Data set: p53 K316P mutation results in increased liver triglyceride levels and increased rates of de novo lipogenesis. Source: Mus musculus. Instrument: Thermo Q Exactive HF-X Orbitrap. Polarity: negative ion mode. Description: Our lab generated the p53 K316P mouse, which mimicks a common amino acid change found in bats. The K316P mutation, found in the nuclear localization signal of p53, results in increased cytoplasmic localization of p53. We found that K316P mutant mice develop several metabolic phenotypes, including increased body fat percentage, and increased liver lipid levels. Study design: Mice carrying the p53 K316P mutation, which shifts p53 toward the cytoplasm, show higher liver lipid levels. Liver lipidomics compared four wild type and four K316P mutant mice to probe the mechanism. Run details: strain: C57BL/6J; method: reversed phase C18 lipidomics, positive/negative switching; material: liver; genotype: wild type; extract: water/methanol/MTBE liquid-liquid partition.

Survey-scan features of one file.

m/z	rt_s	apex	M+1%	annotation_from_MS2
1482.053	608	7.7e6	86	C82H151N2O16P2-
808.513	608	4.6e6	50
1507.060	608	2.8e6	38
265.148	608	2.7e6	-
730.540	608	2.6e6	54
791.567	608	2.0e6	-
1486.084	608	1.6e6	100
911.567	610	7.5e6	58	PI 40:5, C49H85O13P [M-H]-
678.979	610	5.0e6	26
761.582	610	1.3e6	-
677.983	610	1.2e6	-
887.567	612	2.3e8	51	PI 38:3, C47H85O13P [M-H]-
778.576	612	4.7e6	51
752.562	612	3.3e6	53
955.554	612	2.5e6	-
1089.750	612	1.6e6	-
1671.144	612	1.6e6	-
257.021	612	1.2e6	-
904.608	613	1.3e7	51
838.598	613	1.2e7	56
812.583	613	9.5e6	54
786.531	613	6.1e6	51
1721.159	613	3.8e6	116
844.589	613	3.1e6	41
899.567	614	1.6e7	51	PI 39:4, C48H85O13P [M-H]-
1598.118	614	6.0e6	96
1644.124	614	4.3e6	105
1662.170	614	3.7e6	94
895.583	614	1.4e6	-
1668.116	614	1.2e6	-
878.593	615	4.6e8	56
818.572	615	1.5e8	54
1712.186	615	3.8e7	102
816.578	615	3.2e7	52
756.556	615	1.1e7	49	C42H79NO8P-
1574.119	615	6.7e6	114
1650.171	615	5.8e6	113
946.580	615	5.6e6	58
878.120	615	2.7e6	-
868.563	615	1.9e6	-
1636.153	615	1.7e6	107
1780.173	615	1.7e6	112
1624.129	615	1.4e6	138
1688.186	617	2.8e6	118
766.540	618	3.6e7	50
709.553	618	1.1e7	43
1556.109	618	8.5e6	108
1586.120	618	4.1e6	69
778.540	618	2.9e6	56
1582.123	618	2.8e6	122
722.514	619	1.2e8	44	C41H74NO7P [M-H]-
752.525	619	4.8e7	46	PE 37:4, C42H76NO8P [M-H]-
748.530	619	4.5e7	49	C43H76NO7P [M-H]-
1446.035	619	2.3e6	93
1452.860	619	2.2e6	66
1472.049	619	1.7e6	-
303.233	619	1.4e6	-
1464.041	619	1.2e6	75
790.501	621	3.1e6	55	C42H74NNaO9P-
775.549	621	2.8e6	-
820.514	621	1.3e6	-
1532.105	621	1.2e6	108
1507.083	621	1.2e6	64
788.582	622	3.0e6	48
1426.844	622	2.1e6	73
814.598	622	1.5e6	51
913.583	623	1.6e7	50	PI 40:4, C49H87O13P [M-H]-
671.467	623	1.5e6	33
824.546	623	1.5e6	-
898.620	624	1.6e6	-
776.558	624	1.5e6	-
816.556	626	1.8e7	54	PE 42:7, C47H80NO8P [M-H]-
858.529	626	6.8e6	50
1626.147	626	4.3e6	107
790.940	626	2.1e6	-
751.546	626	1.9e6	-
327.233	626	1.4e6	-
790.541	627	4.3e8	50	PE 40:6, C45H78NO8P [M-H]-
778.562	627	1.1e8	48
718.541	627	4.1e7	45
880.608	627	2.4e7	58
1524.102	627	1.4e7	102
1582.086	627	1.3e7	102
820.588	627	1.1e7	38
1512.124	627	2.7e6	75
283.264	627	1.7e6	-
1600.133	628	5.7e7	97
1588.154	628	2.6e7	115
1550.118	628	2.5e7	102
1690.203	628	5.6e6	94
728.525	628	4.6e6	34
854.593	630	8.4e8	54
794.572	630	2.8e8	51
744.556	630	1.3e8	45
1664.187	630	1.0e8	104
1614.170	630	1.0e8	98
1538.138	630	1.1e7	104
855.044	630	4.4e6	-
854.120	630	3.0e6	-
698.514	630	2.6e6	-
303.233	630	2.4e6	-
218.720	630	2.2e6	-
844.565	630	2.0e6	-
804.989	630	1.8e6	-
746.508	630	1.6e6	-
804.578	631	3.4e8	48
1564.155	631	2.3e7	108
922.581	631	3.7e6	66
745.501	631	1.9e6	-
281.249	631	1.8e6	-
1555.150	631	1.7e6	-
1682.162	631	1.7e6	127
1732.178	631	1.2e6	-
872.563	632	1.8e6	-
1183.828	632	1.5e6	-
582.511	633	6.0e6	-
536.506	633	3.8e6	-
775.598	635	1.7e7	51	SM 36:1;O2, C41H83N2O6P [M+HCOO]-
913.583	635	1.5e7	53	PI 40:4, C49H87O13P [M-H]-
715.577	635	1.4e7	39
748.530	635	4.2e6	-
798.590	635	1.9e6	-
863.568	635	1.8e6	-
1640.187	636	1.7e7	103
1591.171	636	1.0e7	45
892.608	636	3.6e6	-	C50H87NO10P-
810.569	636	2.1e6	-
830.593	637	9.6e8	51
770.572	637	3.5e8	48
1616.185	637	1.5e8	104
898.581	637	5.4e6	50
831.029	637	5.2e6	47
1684.174	637	3.3e6	-
820.564	637	2.4e6	-
508.341	637	1.5e6	-
1182.825	637	1.2e6	-
772.521	639	1.6e6	-
1552.133	640	1.9e8	94
792.555	640	3.7e7	51
1576.133	640	6.7e6	105
1502.116	640	2.6e6	98
839.564	640	2.5e6	-
766.540	641	1.8e9	50
766.924	641	9.7e6	48
1560.098	641	8.8e6	79
303.233	641	8.1e6	24
480.309	641	4.6e6	-
283.264	641	4.4e6	-
766.178	641	4.0e6	50
1527.121	641	3.5e6	-
1534.086	642	2.2e8	100
716.525	642	2.8e7	44
834.528	642	1.4e7	48
1484.070	642	8.1e6	87
766.136	642	7.5e6	50
1556.056	642	7.0e6	98
862.561	642	1.4e6	-
218.719	644	2.0e6	-
880.609	645	1.4e7	46
581.527	645	1.2e7	30
838.561	645	5.1e6	-
820.589	645	3.5e6	-
1603.155	645	2.9e6	-
535.521	645	2.2e6	-
1578.148	646	2.3e7	96
1605.168	646	1.7e6	-
856.609	648	2.3e8	53
796.587	648	5.6e7	56	C45H84NO8P [M-H]-
774.545	648	3.1e7	46
1668.216	648	9.3e6	98
1643.206	648	4.4e6	52
924.596	648	3.0e6	62
1586.152	648	2.3e6	97
1555.152	649	2.8e7	51
1510.085	649	1.5e7	91
1528.132	649	6.2e6	92
804.552	649	6.1e6	37
1518.089	649	2.9e6	103
279.233	649	2.1e6	-
889.582	649	2.0e6	-
1562.149	649	1.7e6	90
1622.133	649	1.7e6	84
838.601	649	1.5e6	-
742.541	650	4.7e8	46
750.545	650	3.4e7	48
1486.086	650	2.8e7	93
868.608	650	1.9e7	52
810.529	650	1.4e7	49	C44H77NO10P-
808.588	650	5.5e6	57
1566.151	650	3.9e6	110
1508.067	650	3.8e6	83
1494.093	650	3.3e6	95
742.908	650	2.7e6	-
818.594	652	6.4e6	44
758.571	652	2.6e6	34
777.613	652	1.9e6	51
1532.067	652	1.7e6	105
762.566	652	1.6e6	56
717.592	652	1.5e6	-
915.599	653	2.2e6	77
804.579	654	2.5e6	-	C43H83NO10P-
790.598	655	1.3e7	47
764.583	655	8.9e6	47
730.575	655	4.7e6	55
840.613	655	4.3e6	38
704.561	655	3.8e6	47	C39H79NO7P-
778.573	655	3.4e6	50
789.614	655	2.4e6	-
729.592	655	1.5e6	-
826.562	655	1.3e6	-
792.556	657	2.6e7	51	C45H80NO8P [M-H]-
906.625	657	1.7e7	57	C50H88NO8P [M+HCOO]-
1480.891	657	1.6e7	85
860.544	657	1.2e6	64
844.609	658	3.1e7	52	C45H86NO8P [M+HCOO]-
882.625	658	1.2e7	51
784.588	658	1.1e7	47
822.604	658	3.8e6	47	C47H86NO8P [M-H]-
1568.167	658	2.5e6	99
1560.101	658	1.5e6	77
768.556	659	1.2e8	48
1454.876	659	3.9e7	82
836.544	659	6.1e6	48
1538.118	659	2.6e6	88
1277.812	659	1.9e6	71
780.557	661	5.0e7	47
776.562	661	1.5e7	55
788.547	661	4.7e6	46
1520.106	661	2.3e6	109
1261.818	661	2.1e6	67
1550.119	661	1.9e6	87
750.546	662	1.1e8	48
818.534	662	5.1e6	45	C44H78NNaO9P-
848.545	662	2.6e6	45
1502.097	662	2.5e6	89
1532.108	662	2.2e6	-
730.541	662	1.9e6	37
1235.802	663	2.9e6	83
1251.797	663	2.8e6	84
700.530	665	7.9e6	49	C39H76NO7P [M-H]-
816.615	665	1.6e6	48
908.640	666	4.1e6	49
818.573	667	2.0e7	53
870.625	667	2.8e6	49
886.559	667	1.9e6	48
779.581	667	1.5e6	-
794.572	669	5.4e7	52
756.556	669	1.0e7	49
753.564	669	5.1e6	25
862.560	669	2.3e6	-
702.544	669	1.5e6	47
1632.195	669	1.4e6	88
1606.179	669	1.3e6	100
1568.184	669	1.2e6	95
950.613	669	1.2e6	59
772.588	670	5.0e7	50
806.594	670	4.9e7	48
882.625	670	4.4e7	58
746.572	670	1.8e7	47
822.606	670	1.4e7	49
1620.216	670	7.4e6	101
1594.201	670	4.8e6	96
1670.232	670	3.2e6	115
1582.179	670	3.2e6	102
1556.164	670	2.0e6	95
1645.222	670	1.6e6	101
1688.206	670	1.3e6	91
764.563	670	1.3e6	-
874.581	670	1.2e6	-
832.609	671	1.5e8	52
726.546	671	7.6e6	46
900.596	671	4.0e6	50
829.646	673	3.0e7	52	SM 40:2;O2, C45H89N2O6P [M+HCOO]-
769.624	673	2.4e7	47
1185.737	673	3.1e6	77
1617.255	673	2.5e6	111
897.634	673	1.5e6	-
885.639	674	2.5e6	31
1643.272	674	1.8e6	104
855.662	675	3.9e7	55	SM 42:3;O2, C47H91N2O6P [M+HCOO]-
795.640	675	2.4e7	52
923.649	675	1.9e6	59
858.625	677	7.4e7	52	C46H88NO8P [M+HCOO]-
803.630	677	3.8e7	51	SM 38:1;O2, C43H87N2O6P [M+HCOO]-
743.609	677	3.0e7	43
798.604	677	2.5e7	47
1468.891	677	7.6e6	77
820.585	677	5.0e6	43	PE 42:5, C47H84NO8P [M-H]-
776.562	677	3.1e6	46
728.561	677	2.7e6	46
1673.252	677	2.1e6	49
871.618	677	1.8e6	42
1669.288	677	1.4e6	124
610.542	677	1.3e6	-
1614.296	677	1.2e6	109
926.611	678	2.3e6	64
1608.196	679	2.1e6	102
794.572	681	7.6e7	51	PE 40:4, C45H82NO8P [M-H]-
862.559	681	5.2e6	52
752.561	681	2.7e6	53
1590.147	681	1.6e6	77
1540.132	681	1.2e6	105
744.557	682	3.7e7	47
718.541	682	5.0e6	43	PE 34:0, C39H78NO8P [M-H]-
812.544	682	2.9e6	48
780.637	682	1.6e6	48
826.644	682	1.5e6	54
764.562	682	1.3e6	52
828.593	683	1.4e6	59
884.641	686	5.8e6	55
754.622	686	3.0e6	48
800.628	686	2.6e6	49
824.620	686	1.9e6	51	C47H87NO8P-
852.659	686	1.3e6	65
806.652	686	1.3e6	66
790.599	686	1.3e6	54
770.573	687	2.5e7	47
802.578	687	1.1e7	51
838.561	687	2.6e6	-
815.667	687	1.7e6	48
778.578	689	2.1e7	49
609.559	689	1.3e7	41
875.688	689	2.6e6	57
599.530	689	2.1e6	45
846.625	689	2.0e6	53
563.553	689	1.9e6	38	C36H71N2O2-
846.565	689	1.7e6	55	C46H82NNaO9P-
843.662	690	1.8e7	52	SM 41:2;O2, C46H91N2O6P [M+HCOO]-
783.640	690	1.1e7	53
911.651	690	1.6e6	52
849.672	691	2.9e6	58
789.651	691	2.0e6	45
805.646	691	1.6e6	-
868.646	693	1.5e6	54
1550.894	693	1.3e6	69
817.646	694	2.4e7	48	SM 39:1;O2, C44H89N2O6P [M+HCOO]-
1482.907	694	2.3e7	90
757.624	694	1.6e7	49
792.615	694	2.3e6	47
804.591	695	3.5e6	50
1279.827	695	2.4e6	74
1147.785	695	1.5e6	80
1263.833	697	2.9e6	69
822.604	698	2.2e6	52	C47H86NO8P [M-H]-
826.679	698	1.2e6	55
778.577	700	2.1e7	51
846.565	700	2.4e6	59
265.148	701	4.6e6	10
293.180	701	1.8e6	16
936.672	701	1.3e6	60
728.562	702	4.3e6	44
768.638	704	1.4e6	-
814.643	704	1.3e6	-
860.641	705	8.6e6	53	PC 38:1, C46H90NO8P [M+HCOO]-
780.590	705	4.7e6	46
800.619	705	3.0e6	49
910.656	705	3.0e6	63
834.625	706	5.4e6	54
774.604	706	2.1e6	-
857.677	708	3.0e8	54	SM 42:2;O2, C47H93N2O6P [M+HCOO]-
797.656	708	1.7e8	51
1670.355	708	2.9e7	105
925.665	708	1.3e7	53
1738.342	708	4.9e6	108
847.648	708	3.3e6	-
874.668	708	2.7e6	49
754.577	708	1.8e6	41
863.689	709	1.8e6	65
1644.339	710	1.9e7	114
619.588	710	3.5e6	-
1712.326	710	2.8e6	103
831.662	712	3.6e8	53
771.640	712	2.4e8	49
1618.323	712	3.8e7	102
690.606	712	1.9e7	49
644.600	712	1.2e7	47
886.657	712	3.7e6	39
821.633	712	3.4e6	43
848.654	712	2.8e6	45
756.593	712	2.5e6	-
218.718	712	1.7e6	-
680.621	712	1.7e6	-
899.649	713	1.0e7	54
1686.311	713	4.7e6	116
1608.292	713	1.3e6	85
772.588	714	1.0e7	48
638.574	714	7.8e6	53
592.569	714	5.1e6	50
822.601	714	2.6e6	41
1560.252	714	1.8e6	-
664.590	716	1.3e7	44
618.584	716	7.5e6	-
798.604	716	3.0e6	53
1641.338	716	1.2e6	92
967.635	716	1.2e6	38
808.669	717	1.7e7	52
854.675	717	1.7e7	60
844.646	717	3.9e6	-
654.561	717	1.5e6	48
746.572	717	1.5e6	55
